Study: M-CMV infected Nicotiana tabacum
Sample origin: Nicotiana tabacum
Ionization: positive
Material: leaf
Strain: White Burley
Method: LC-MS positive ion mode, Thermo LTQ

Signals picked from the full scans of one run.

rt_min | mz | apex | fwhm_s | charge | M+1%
2.36 | 380.2 | 1.0e4 | 3 | - | -
2.37 | 317.4 | 1.6e4 | 4 | - | -
2.37 | 323.2 | 6.0e4 | 2 | 1 | 26
2.37 | 519.1 | 2.5e4 | 1 | - | -
2.37 | 176.1 | 1.8e4 | 11 | - | -
2.38 | 318.3 | 5.9e4 | 4 | - | -
2.38 | 162.2 | 1.8e4 | 13 | - | -
2.39 | 175.1 | 1.5e4 | 4 | - | -
2.39 | 310.2 | 1.2e4 | 4 | - | -
2.40 | 265.3 | 1.9e4 | 3 | - | -
2.40 | 446.4 | 1.3e4 | 7 | - | -
2.40 | 882.8 | 1.3e4 | 2 | 1 | 44
2.40 | 224.2 | 1.3e4 | 23 | - | -
2.40 | 482.5 | 1.1e4 | 2 | - | -
2.40 | 276.0 | 1.0e4 | 4 | - | -
2.40 | 152.1 | 4.6e4 | 3 | - | -
2.40 | 190.1 | 3.2e4 | 2 | - | -
2.40 | 468.4 | 2.5e4 | 1 | 1 | 31
2.40 | 286.3 | 1.4e4 | 12 | - | -
2.42 | 292.4 | 3.7e4 | 4 | - | -
2.42 | 340.2 | 3.3e4 | 2 | 1 | 26
2.42 | 389.5 | 2.7e4 | 5 | - | -
2.42 | 353.2 | 1.5e4 | 3 | - | -
2.42 | 502.2 | 1.3e4 | 2 | - | -
2.42 | 796.9 | 1.2e4 | 2 | - | -
2.43 | 583.7 | 2.7e4 | 4 | 1 | 41
2.43 | 519.2 | 2.1e4 | 3 | 1 | 35
2.43 | 221.1 | 1.5e4 | 2 | - | -
2.43 | 504.1 | 1.9e4 | 2 | 1 | 37
2.43 | 323.0 | 1.6e4 | 2 | - | -
2.43 | 390.3 | 1.2e4 | 6 | - | -
2.44 | 509.3 | 1.8e4 | 2 | 1 | 38
2.45 | 374.1 | 1.7e4 | 2 | - | -
2.46 | 172.1 | 2.5e4 | 3 | - | -
2.47 | 272.2 | 2.9e4 | 2 | - | -
2.47 | 359.4 | 2.0e4 | 2 | - | -
2.47 | 564.5 | 2.0e4 | 2 | 1 | 37
2.47 | 126.1 | 9.8e3 | 24 | - | -
2.47 | 439.2 | 1.2e4 | 4 | - | -
2.47 | 381.4 | 1.0e4 | 2 | - | -
